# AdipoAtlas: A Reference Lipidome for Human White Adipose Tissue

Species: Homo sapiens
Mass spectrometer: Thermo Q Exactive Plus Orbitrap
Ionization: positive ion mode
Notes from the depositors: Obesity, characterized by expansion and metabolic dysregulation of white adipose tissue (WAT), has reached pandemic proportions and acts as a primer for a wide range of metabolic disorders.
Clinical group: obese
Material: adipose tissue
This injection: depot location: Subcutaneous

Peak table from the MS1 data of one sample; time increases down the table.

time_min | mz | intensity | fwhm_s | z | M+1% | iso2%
2.73 | 189.114 | 2.7e5 | 16 | - | - | -
2.73 | 206.104 | 2.6e5 | 21 | - | - | -
2.73 | 218.140 | 2.5e5 | 9 | - | - | -
2.73 | 154.134 | 2.5e5 | 10 | - | - | -
2.73 | 196.156 | 2.4e5 | 12 | - | - | -
2.73 | 152.101 | 2.3e5 | 13 | - | - | -
2.73 | 166.098 | 2.3e5 | 14 | - | - | -
2.74 | 361.170 | 2.4e6 | 19 | 1 | 14 | -
2.74 | 399.247 | 1.6e6 | 8 | 2 | 46 | -
2.74 | 414.337 | 1.2e6 | 4 | 1 | 35 | -
2.74 | 220.178 | 9.9e5 | 15 | - | - | -
2.74 | 288.282 | 6.6e5 | 7 | - | - | -
2.74 | 154.985 | 3.9e5 | 8 | - | - | -
2.74 | 310.272 | 2.6e5 | 7 | - | - | -
2.74 | 209.104 | 2.3e5 | 7 | - | - | -
2.74 | 350.269 | 1.9e6 | 9 | 1 | 26 | -
2.74 | 280.227 | 1.8e6 | 4 | 1 | 20 | -
2.74 | 294.089 | 1.7e6 | 4 | 1 | 19 | 31
2.74 | 242.175 | 1.4e6 | 4 | 3 | 48 | -
2.74 | 208.005 | 9.0e5 | 9 | - | - | -
2.74 | 368.226 | 5.8e5 | 7 | 1 | 26 | -
2.74 | 244.227 | 4.6e5 | 4 | - | - | -
2.74 | 226.015 | 4.2e5 | 8 | - | - | -
2.74 | 289.287 | 3.4e5 | 7 | - | - | -
2.74 | 672.955 | 2.4e5 | 16 | - | - | -
2.75 | 409.153 | 2.8e6 | 5 | 1 | 27 | 33
2.75 | 238.063 | 2.4e6 | 4 | 1 | 14 | 26
2.75 | 362.759 | 1.3e6 | 4 | 2 | 33 | -
2.75 | 659.446 | 4.8e5 | 21 | 1 | 46 | -
2.75 | 614.758 | 4.1e5 | 4 | - | - | -
2.75 | 407.137 | 3.5e5 | 4 | - | - | -
2.75 | 214.095 | 3.3e5 | 21 | - | - | -
2.76 | 312.290 | 1.2e6 | 5 | 1 | 23 | -
2.76 | 623.767 | 3.2e5 | 3 | - | - | -
2.77 | 214.085 | 3.3e5 | 11 | - | - | -
2.77 | 414.431 | 2.9e5 | 29 | - | - | -
2.77 | 374.263 | 2.3e5 | 6 | - | - | -
2.78 | 224.114 | 1.8e6 | 5 | 1 | 13 | -
2.78 | 249.031 | 7.2e5 | 9 | - | - | -
2.78 | 189.994 | 5.2e5 | 10 | - | - | -
